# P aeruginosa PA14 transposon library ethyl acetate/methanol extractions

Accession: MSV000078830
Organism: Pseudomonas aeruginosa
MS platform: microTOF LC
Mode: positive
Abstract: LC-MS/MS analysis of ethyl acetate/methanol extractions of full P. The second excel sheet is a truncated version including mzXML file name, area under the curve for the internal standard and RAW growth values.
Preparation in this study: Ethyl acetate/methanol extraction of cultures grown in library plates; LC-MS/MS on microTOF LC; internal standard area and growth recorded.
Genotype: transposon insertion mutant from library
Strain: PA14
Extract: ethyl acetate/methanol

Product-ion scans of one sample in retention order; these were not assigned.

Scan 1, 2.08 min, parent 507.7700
Large, >15%: m/z 70.0680	110.0727	191.0788	217.1158	246.1212	249.1007	266.1262	314.1710	315.1717	329.1898	346.1471	363.1783	473.2260	474.2039
Small, <15%: m/z 111.0969	166.0637	197.1234	198.1229	208.1171	223.1230	235.1183	236.1224	244.1271	262.1304	265.1317	272.1416	318.1537	328.6879	337.1870	342.6660	345.1639	391.1728	429.1937	446.1951	476.2619	491.2296

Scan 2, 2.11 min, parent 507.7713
Large, >15%: m/z 110.0717	155.0934	217.1182	235.1203	266.1255	314.1710	328.1829	345.1668	346.1548	363.1770	473.2282	474.2121
Small, <15%: m/z 159.0893	180.1119	181.0955	191.0854	195.1077	199.1109	208.1072	209.0966	218.1224	223.1225	232.1255	237.1190	246.1177	249.0988	302.1591	315.1705	318.1571	328.6836	364.1800	446.2127	475.2112	476.2534	477.2590	491.2403

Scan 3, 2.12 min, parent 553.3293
Large, >15%: m/z 211.1445	244.1294
Small, <15%: m/z 70.0631	71.0696	130.0489	147.0104	147.0764	169.1351	180.1272	183.1479	185.1134	187.0647	197.1308	199.0997	213.1064	217.1222	223.0753	227.1047	228.1110	229.1566	245.1389	261.1405	300.1343	305.1018	306.0986	309.1405	310.2049	314.1642	321.1920	322.1209	326.2142	328.1333	351.2021	411.1482	443.1306	553.3262

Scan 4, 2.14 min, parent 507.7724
Large, >15%: m/z 110.0723	155.0925	191.0813	208.1090	217.1180	237.1172	266.1252	314.1710	328.1795	345.1669	346.1527	363.1757	474.2119
Small, <15%: m/z 70.0661	101.0740	180.1095	181.0949	183.1505	195.1130	209.0929	218.1212	235.1212	246.1198	248.1121	249.1005	286.1407	300.1436	315.1724	318.1572	327.1470	364.1816	446.2139	448.2610	473.2247	475.2178	491.2350

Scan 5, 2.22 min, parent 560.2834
Large, >15%: m/z 203.1019	217.1160	231.0979	245.1129
Small, <15%: m/z 86.0981	120.0788	141.1023	168.0629	169.0870	173.1245	181.0977	183.1535	184.1036	189.1189	192.0138	213.0814	215.1221	218.1185	229.1615	243.1475	244.2121	251.1234	255.1226	314.1796	328.0144	328.1082	332.1985	340.0984	344.1783	377.1186	389.2461	425.1096	458.2586	479.1220	489.6714	502.7339

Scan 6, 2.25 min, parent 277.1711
Large, >15%: m/z 70.0667	84.0438	86.0975	98.0598	130.0519	147.0757	169.1338	183.1504	194.1268	197.1286	211.1443	227.1041	244.1288
Small, <15%: m/z 72.0814	80.0518	85.0441	102.0517	115.0892	122.0778	139.0831	148.0757	151.1272	152.0718	153.1321	160.0709	165.1344	167.1555	180.1117	184.1481	203.0316	212.1541	228.1058	236.1226	264.2157	265.2010	268.0146

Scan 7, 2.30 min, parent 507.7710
Large, >15%: m/z 155.0884	191.0805	199.1197	208.1049	209.1007	215.1361	217.1172	244.1623	245.0695	246.1284	249.1001	266.1211	299.1471	314.1716	315.1704	328.6803	345.1663	346.1525	347.1523	363.1810	445.2413	473.2246	474.2203	475.2085
Small, <15%: m/z 70.0631	98.0544	101.0688	105.0610	181.0710	274.1535	281.1099	312.1635	337.1660	339.0883	342.1940	446.2142

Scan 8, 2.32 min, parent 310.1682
Large, >15%: m/z 70.0651	84.0814	120.0816	129.1035	147.1143	217.1321	227.1400	244.1633	245.1663
Small, <15%: m/z 71.0695	101.1135	104.0504	105.0570	106.0476	116.0845	121.0846	130.0876	131.0902	160.0383	165.1340	174.0312	180.1466	181.1239	183.0930	192.1019	195.0817	209.1295	211.1484	212.1221	215.1218	218.1269	225.0788	246.1681	259.1252	263.1319	300.1656

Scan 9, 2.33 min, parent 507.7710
Large, >15%: m/z 70.0630	110.0691	155.0895	180.1124	181.0979	191.0805	207.1280	208.1080	215.1369	217.1185	223.1198	229.1509	235.1198	237.1185	244.1657	246.1181	248.1221	266.1229	312.1999	314.1734	315.1745	318.1613	328.1855	328.6948	345.1644	346.1648	363.1843	473.2260	474.2081	475.2059	476.2506	491.2339
Small, <15%: m/z 183.1149	199.1021	327.1522	362.1911

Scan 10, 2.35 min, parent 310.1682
Large, >15%: m/z 70.0663	84.0816	104.0543	120.0816	130.0858	147.1124	217.1329	244.1655
Small, <15%: m/z 78.1134	101.1073	103.0520	113.0604	121.0857	129.1041	131.0861	141.0972	148.1100	152.0766	153.1052	158.0931	160.0546	181.1246	185.0996	199.1429	201.1014	203.1146	209.1300	218.1388	226.1529	227.1365	245.1631	246.1613	300.1720	301.1781

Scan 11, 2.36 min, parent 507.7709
Large, >15%: m/z 101.0740	110.0747	155.0960	180.1137	181.0966	191.0805	207.1178	217.1175	235.1134	246.1185	249.0998	266.1154	310.1571	314.1679	318.1533	328.1707	345.1680	346.1544	363.1746	473.2272	474.2084
Small, <15%: m/z 70.0677	199.1088	201.1073	211.1487	213.1260	218.1289	237.1221	263.1359	264.1259	277.1167	347.1552	364.1663	392.1566	446.2105	491.2482

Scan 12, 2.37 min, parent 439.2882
Large, >15%: m/z 183.1492	211.1444	217.1213	229.1558	230.1571	326.2045
Small, <15%: m/z 70.0649	86.1007	126.0533	129.1057	138.1224	155.1161	167.1223	184.1556	195.1175	197.1708	199.0998	203.0949	207.1114	209.1344	210.0972	211.0798	213.1245	214.1603	227.1308	230.0903	242.1844	244.1519	251.1538	255.1700	273.1519	308.1739	311.1212	315.1252	324.2381	409.1630

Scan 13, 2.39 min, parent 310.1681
Large, >15%: m/z 70.0668	120.0803	130.0874	147.1127	217.1334	226.1534	244.1662
Small, <15%: m/z 84.0823	90.0576	99.0922	104.0546	121.0806	126.0532	129.1010	148.1176	153.1049	181.0944	218.1377	227.1435	245.1575	246.1380	255.1088	300.1784

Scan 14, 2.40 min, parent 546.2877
Large, >15%: m/z 233.1316	261.1195	279.1357	337.1544
Small, <15%: m/z 70.0631	136.0755	140.0769	158.0851	167.0893	173.0937	183.1152	192.0315	211.1533	214.1229	217.1274	226.1089	229.1582	245.1160	256.1279	262.1277	267.1489	276.1413	285.0985	289.1390	301.1004	306.1363	321.6650	322.0423	334.1183	341.1903	376.1851	407.1926	413.0012	414.7388	465.6566	484.6912

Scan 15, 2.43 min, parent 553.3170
Large, >15%: m/z 212.1040	229.1555	230.1151	309.1448	325.1866
Small, <15%: m/z 70.0678	84.0816	86.0967	120.0859	155.1139	167.0812	183.1485	184.1168	195.0832	208.7936	211.1438	213.0978	214.1038	239.1441	244.1382	263.0704	264.1317	267.1362	277.1168	308.1640	310.1419	326.1897	327.1719	343.1956	356.1732	391.6647	400.2004	439.1815	440.2511	441.2425	537.3030

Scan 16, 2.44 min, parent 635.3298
Large, >15%: m/z 217.1178	229.1537	314.1720	315.1779
Small, <15%: m/z 70.0672	155.0783	179.9161	180.1384	201.1106	209.0895	211.1371	214.1324	218.1184	230.1566	244.1327	245.1309	246.1386	247.1296	259.0747	276.1839	277.0833	294.1848	341.1758	343.1855	360.1860	387.6635	392.1775	398.1755	419.2237	455.2621	553.3492	554.3597	558.2581	562.2516	573.2626	591.2419

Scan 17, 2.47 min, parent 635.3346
Large, >15%: m/z 217.1217	314.1733	315.1783
Small, <15%: m/z 70.0791	86.0981	130.0634	137.1130	181.1074	196.0583	199.0998	209.0876	211.1394	213.1185	215.1409	216.0955	226.1520	229.1548	244.1325	245.1368	254.1223	258.1517	259.0948	262.1406	277.0848	278.1362	296.1649	308.1153	316.1512	334.1801	341.1815	348.2006	360.1893	365.1709	419.2223	528.7149	568.2372

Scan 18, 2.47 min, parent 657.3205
Large, >15%: m/z 227.0954	229.1458	336.1603	344.1779	657.3193
Small, <15%: m/z 136.0849	182.0855	201.1195	213.1261	214.1136	217.1285	230.0836	256.0973	263.1426	279.1403	284.0781	303.1343	308.1601	314.1821	327.1296	334.1649	341.1926	343.1971	345.1683	381.1523	416.2070	429.2068	440.2537	542.2551	556.2748	557.2841	570.1837	595.3224	596.3210	618.3267	640.2960

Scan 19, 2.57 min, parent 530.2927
Large, >15%: m/z 155.0827	217.1375	229.1557	245.1326	286.1760	383.2184
Small, <15%: m/z 109.0773	127.0829	128.0865	137.0682	166.0692	183.1485	187.1064	188.0685	218.1429	225.0886	230.1584	235.0755	238.0755	253.1274	267.1072	269.1425	270.1530	284.1425	285.1245	302.1541	327.1987	337.2246	348.1507	364.1362	384.2298	397.1837	406.6526	417.2479	420.2087	530.2989

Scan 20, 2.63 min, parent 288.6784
Large, >15%: m/z 110.0717	178.1318	223.1556	251.1489
Small, <15%: m/z 70.0659	72.0941	86.0921	95.0732	116.0828	118.0757	121.0376	136.0998	148.0788	156.1038	158.0649	165.1341	179.1366	181.1062	194.1127	200.0452	205.1529	206.1252	209.1620	210.1125	224.1619	226.0650	228.1494	233.1444	238.0852	242.0653	253.7464	272.1701	273.1096

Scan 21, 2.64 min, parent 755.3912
Large, >15%: m/z 184.1086	211.1441	212.1003	229.1564	316.1426	439.2946	440.2452	441.2478	528.2456
Small, <15%: m/z 86.0980	98.0228	143.0877	157.0609	169.0891	183.1535	201.1284	203.0709	227.1119	230.1564	244.1264	262.1302	264.1361	296.1610	309.1514	325.1959	327.1641	338.1382	343.1984	347.6869	381.1771	413.1954	416.1548	423.2131	489.7842	499.1245	527.2240

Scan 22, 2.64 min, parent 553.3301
Large, >15%: m/z 229.1540	326.2082	327.2108
Small, <15%: m/z 70.0738	86.0980	126.0604	154.0875	173.0909	183.1460	184.1469	195.1108	200.1402	211.1442	212.1270	213.1032	224.1332	228.1353	230.1619	235.1145	239.1486	244.1281	245.0994	245.1693	309.1528	311.1548	324.2307	330.1454	340.1689	342.1350	343.2051	348.1387	360.1938	405.2013	418.1727	439.2038	512.2394

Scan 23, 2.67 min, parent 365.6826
Large, >15%: m/z 84.0816	122.0566	129.0985	147.1099	167.0807	217.1361	244.1664
Small, <15%: m/z 70.0664	72.0834	94.0666	107.0630	110.0714	112.0867	120.0835	125.0677	130.0895	131.0904	138.1299	168.0803	185.0390	195.0630	213.0517	216.0862	223.1421	226.1526	227.1411	242.0357	245.1752	249.1477	257.0878	268.0979	280.1917	286.1662	320.1806	329.0694	333.1753

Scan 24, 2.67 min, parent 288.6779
Large, >15%: m/z 70.0671	110.0722	111.0746	116.0704	178.1332	179.1323	223.1560	251.1458
Small, <15%: m/z 69.9565	93.0519	100.0781	136.0999	138.0672	139.0153	143.0649	159.0643	164.0058	172.0277	175.0842	177.0718	179.0024	181.0806	189.0927	190.0317	195.0909	200.0633	206.1209	213.0424	220.1434	224.1586	251.0529	253.1478	270.0321	275.0515	285.9829

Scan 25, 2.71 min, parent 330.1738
Large, >15%: m/z 70.0661	72.0820	84.0482	120.0822	130.0489	137.0712	141.1024	167.1094	169.0969	170.0975	183.1140	199.1161	217.1340	227.1059	245.1263	270.1611	298.1548	299.1533
Small, <15%: m/z 85.0427	87.0826	102.0546	107.0630	118.0890	142.1059	146.0921	147.0799	152.0852	158.0450	184.1174	218.1171	229.1196	257.7422	273.1202	288.1674	289.0956	321.1964

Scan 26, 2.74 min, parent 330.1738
Large, >15%: m/z 70.0647	84.0455	118.0869	120.0820	141.1022	169.0979	183.1073	199.1132	217.1307	227.1048	245.1320	270.1583	298.1507
Small, <15%: m/z 80.0460	102.0579	105.0675	114.9113	122.0635	130.9153	132.0803	145.0923	148.0244	152.0923	153.1001	158.0129	161.0398	170.0987	171.1051	201.0923	209.1039	228.1013	234.0114	241.8967	242.0950	256.1074	271.1538

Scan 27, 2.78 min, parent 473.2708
Large, >15%: m/z 217.1319	218.1363	229.1546	230.1550	245.1239	247.0459	263.1423
Small, <15%: m/z 84.0815	86.0980	120.0833	123.0867	132.0919	141.0440	144.0805	155.0463	167.0809	183.1449	185.0907	199.0636	205.0980	210.1309	211.1485	213.0959	222.0196	226.1183	242.1346	244.1422	246.1284	255.1187	322.1450	337.0370	340.1334	360.1895	361.2104	365.1705	376.2209

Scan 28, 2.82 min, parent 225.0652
Large, >15%: m/z 152.0498	179.0594	180.0603	197.0710	207.0544	225.0688
Small, <15%: m/z 67.0552	129.0330	130.0376	153.0501	170.0600	174.9862	178.0364	181.0755	208.0485

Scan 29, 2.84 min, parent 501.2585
Large, >15%: m/z 136.0752	155.0835	183.1476	204.1364	211.1390	213.0867	217.1320	230.1141	231.1121	233.1246	234.1270	252.1332	261.1212	318.1426	337.2244	338.2264	365.2188
Small, <15%: m/z 70.0694	120.0787	137.0786	184.0742	188.1205	224.1388	229.1026	245.1273	253.1315	284.1420	291.1688	299.1187	302.1399	342.1817	387.2132	391.1719	399.2027	408.1829	415.1996

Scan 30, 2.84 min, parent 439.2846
Large, >15%: m/z 86.0958	126.0549	183.1475	211.1444	229.1549	261.1244	326.2046
Small, <15%: m/z 98.0542	118.0894	139.0526	159.0720	167.1238	184.1293	186.0979	208.1121	213.1294	216.1138	217.1231	227.0432	230.1561	236.0044	255.1491	260.1507	272.1410	287.0683	296.2374	312.6628	318.1530	323.2095	324.2261	327.2041	334.7005	335.9844	343.1729	394.2034	437.2457
